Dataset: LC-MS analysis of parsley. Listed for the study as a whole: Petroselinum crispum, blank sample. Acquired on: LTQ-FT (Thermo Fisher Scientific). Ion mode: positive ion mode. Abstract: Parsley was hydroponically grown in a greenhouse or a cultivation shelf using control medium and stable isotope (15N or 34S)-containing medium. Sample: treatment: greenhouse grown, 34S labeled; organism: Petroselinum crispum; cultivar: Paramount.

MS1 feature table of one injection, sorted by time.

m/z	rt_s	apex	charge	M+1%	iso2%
381.058	2905	2.6e4	-	-	-
526.212	2907	8.2e4	-	-	-
613.917	2907	7.1e4	-	-	-
690.644	2907	6.7e4	-	-	-
656.176	2907	4.1e4	-	-	-
850.020	2907	3.9e4	-	-	-
409.279	2907	3.9e4	-	-	-
356.470	2907	3.4e4	-	-	-
789.307	2907	3.3e4	-	-	-
334.868	2907	3.2e4	-	-	-
502.294	2907	3.2e4	-	-	-
519.115	2907	2.4e4	-	-	-
315.732	2907	2.3e4	-	-	-
523.349	2909	5.3e4	-	-	-
680.408	2909	2.7e4	-	-	-
520.316	2909	2.6e4	-	-	-
463.125	2911	7.4e4	1	26	-
650.035	2911	4.6e4	-	-	-
356.467	2911	3.1e4	-	-	-
409.276	2911	3.0e4	-	-	-
381.051	2911	3.0e4	-	-	-
334.864	2911	2.8e4	-	-	-
652.393	2911	2.6e4	-	-	-
608.352	2912	1.0e5	1	27	-
608.385	2912	3.8e4	1	26	-
629.299	2912	3.0e4	-	-	-
183.086	2914	2.8e4	-	-	-
680.409	2914	2.3e4	-	-	-
787.363	2916	4.4e4	1	45	-
1302.231	2918	4.1e4	-	-	-
507.187	2918	2.7e4	-	-	-
548.235	2920	1.1e5	1	24	-
690.622	2922	2.5e4	-	-	-
642.220	2922	2.5e4	1	35	-
535.109	2924	5.5e4	1	24	-
581.621	2926	3.3e4	-	-	-
510.256	2926	3.2e4	-	-	-
613.934	2926	2.7e4	-	-	-
650.047	2926	2.4e4	-	-	-
754.482	2928	5.7e4	1	35	-
721.199	2928	3.0e4	-	-	-
557.152	2928	3.0e4	-	-	-
463.124	2932	8.2e4	1	23	-
650.038	2932	4.6e4	-	-	-
581.614	2934	5.6e4	-	-	-
399.165	2934	5.2e4	1	26	-
613.925	2934	4.3e4	-	-	-
417.176	2936	9.3e4	1	17	-
462.234	2938	6.1e4	1	29	-
628.328	2938	4.0e4	-	-	-
581.637	2938	3.0e4	-	-	-
526.246	2938	2.8e4	-	-	-
581.598	2940	4.9e4	-	-	-
690.640	2940	3.3e4	-	-	-
480.454	2940	3.2e4	-	-	-
492.245	2940	2.6e4	-	-	-
526.202	2941	4.9e4	-	-	-
650.014	2941	4.7e4	-	-	-
613.898	2941	4.0e4	-	-	-
644.351	2943	5.0e4	1	34	-
673.325	2943	3.9e4	1	19	-
136.237	2943	3.0e4	-	-	-
652.375	2945	9.7e4	1	25	-
581.629	2945	5.9e4	-	-	-
526.237	2945	5.7e4	-	-	-
650.055	2945	5.2e4	-	-	-
680.427	2945	4.8e4	1	33	-
613.941	2945	4.5e4	-	-	-
480.476	2945	3.8e4	-	-	-
552.550	2945	3.5e4	-	-	-
381.072	2945	2.4e4	-	-	-
564.343	2945	2.4e4	-	-	-
409.297	2945	2.3e4	-	-	-
652.355	2947	3.6e4	1	24	-
381.061	2947	2.5e4	-	-	-
850.038	2947	2.4e4	-	-	-
518.225	2949	4.8e4	1	25	-
1361.238	2951	6.5e4	-	-	-
581.593	2951	4.1e4	-	-	-
685.179	2951	3.6e4	-	-	-
549.125	2951	2.6e4	-	-	-
581.612	2954	6.1e4	-	-	-
526.223	2954	5.6e4	-	-	-
650.034	2954	5.2e4	-	-	-
613.923	2954	4.7e4	-	-	-
480.465	2954	4.2e4	-	-	-
690.662	2954	4.0e4	-	-	-
552.532	2954	4.0e4	-	-	-
736.703	2954	3.7e4	-	-	-
442.028	2954	2.9e4	-	-	-
1105.033	2954	2.7e4	-	-	-
409.285	2954	2.4e4	-	-	-
502.303	2954	2.4e4	-	-	-
789.324	2954	2.4e4	-	-	-
356.474	2954	2.3e4	-	-	-
552.144	2956	4.0e4	1	25	-
1362.241	2956	4.0e4	1	65	24
136.237	2956	3.9e4	-	-	-
1381.270	2956	3.1e4	-	-	-
681.110	2956	2.7e4	-	-	-
798.508	2956	2.6e4	1	39	-
526.228	2957	4.7e4	-	-	-
581.619	2957	4.6e4	-	-	-
613.931	2957	3.5e4	-	-	-
480.470	2957	3.3e4	-	-	-
552.539	2957	3.3e4	-	-	-
464.250	2957	2.8e4	-	-	-
442.033	2957	2.5e4	-	-	-
526.214	2959	5.3e4	-	-	-
442.017	2959	2.9e4	-	-	-
381.053	2959	2.5e4	-	-	-
409.277	2959	2.4e4	-	-	-
356.469	2959	2.3e4	-	-	-
523.349	2961	6.6e4	1	22	-
679.256	2961	4.1e4	-	-	-
467.096	2961	3.3e4	-	-	-
466.266	2961	2.9e4	-	-	-
690.672	2961	2.8e4	-	-	-
446.147	2961	2.8e4	-	-	-
874.301	2963	1.1e5	1	43	11
393.119	2963	1.1e5	1	17	-
474.198	2963	5.2e4	1	29	-
724.357	2963	3.9e4	1	41	-
464.250	2963	3.9e4	-	-	-
700.211	2963	3.3e4	-	-	-
677.194	2963	3.0e4	1	36	-
680.259	2963	2.9e4	-	-	-
497.115	2963	2.6e4	-	-	-
442.028	2963	2.3e4	-	-	-
613.911	2965	4.3e4	-	-	-
1333.328	2965	3.9e4	-	-	-
552.522	2965	3.5e4	-	-	-
642.219	2965	3.2e4	1	29	-
488.177	2965	3.1e4	1	31	-
857.275	2965	2.5e4	1	42	-
183.086	2965	2.5e4	-	-	-
502.295	2965	2.3e4	-	-	-
526.207	2967	4.1e4	-	-	-
480.451	2967	2.9e4	-	-	-
1105.011	2967	2.7e4	-	-	-
651.118	2967	2.4e4	-	-	-
538.360	2969	2.7e4	1	29	-
581.592	2971	3.4e4	-	-	-
650.011	2971	3.2e4	-	-	-
510.255	2971	2.5e4	-	-	-
661.384	2973	6.5e4	1	35	9
696.397	2973	5.6e4	1	27	19
696.376	2973	2.5e4	-	-	-
521.333	2973	2.4e4	-	-	-
651.137	2975	9.7e4	1	33	7
565.156	2975	4.1e4	1	27	-
717.351	2975	2.3e4	1	25	-
581.634	2976	4.8e4	-	-	-
526.243	2976	4.6e4	-	-	-
650.060	2976	3.8e4	-	-	-
480.482	2976	3.2e4	-	-	-
690.688	2976	2.9e4	-	-	-
552.553	2976	2.9e4	-	-	-
736.733	2976	2.9e4	-	-	-
442.044	2976	2.3e4	-	-	-
608.368	2980	3.1e4	1	24	-
677.283	2983	5.3e4	1	37	-
1165.292	2985	3.6e4	1	52	32
690.660	2985	2.5e4	-	-	-
1388.312	2987	5.5e4	1	43	-
581.646	2987	2.5e4	-	-	-
584.256	2989	3.3e4	1	32	-
607.167	2991	6.0e4	1	28	-
530.188	2991	4.6e4	1	30	-
1387.309	2993	7.0e4	-	-	-
440.250	2993	4.7e4	1	17	-
581.626	2995	4.0e4	-	-	-
526.235	2995	3.9e4	-	-	-
650.052	2995	3.7e4	-	-	-
995.306	2995	3.3e4	1	41	-
613.937	2995	3.2e4	-	-	-
690.678	2995	2.9e4	-	-	-
480.476	2995	2.7e4	-	-	-
183.086	2995	2.5e4	-	-	-
552.546	2995	2.5e4	-	-	-
545.203	2997	5.4e4	1	29	-
581.636	2997	3.6e4	-	-	-
513.161	2997	2.7e4	-	-	-
654.298	2999	3.0e4	1	34	-
353.208	2999	3.0e4	2	22	-
483.135	2999	2.4e4	-	-	-
379.240	3001	3.4e4	-	-	-
705.411	3001	2.8e4	1	25	-
510.255	3001	2.5e4	1	36	-
361.721	3003	5.1e4	2	33	-
1301.310	3003	2.8e4	1	67	32
526.214	3005	2.7e4	-	-	-
650.023	3005	2.6e4	-	-	-
504.339	3007	3.6e4	1	29	-
609.349	3007	3.1e4	1	33	-
449.239	3009	7.9e4	1	27	-
317.196	3009	3.8e4	1	17	-
914.498	3009	2.8e4	1	51	-
535.109	3009	2.5e4	-	-	-
486.255	3010	6.0e4	1	19	-
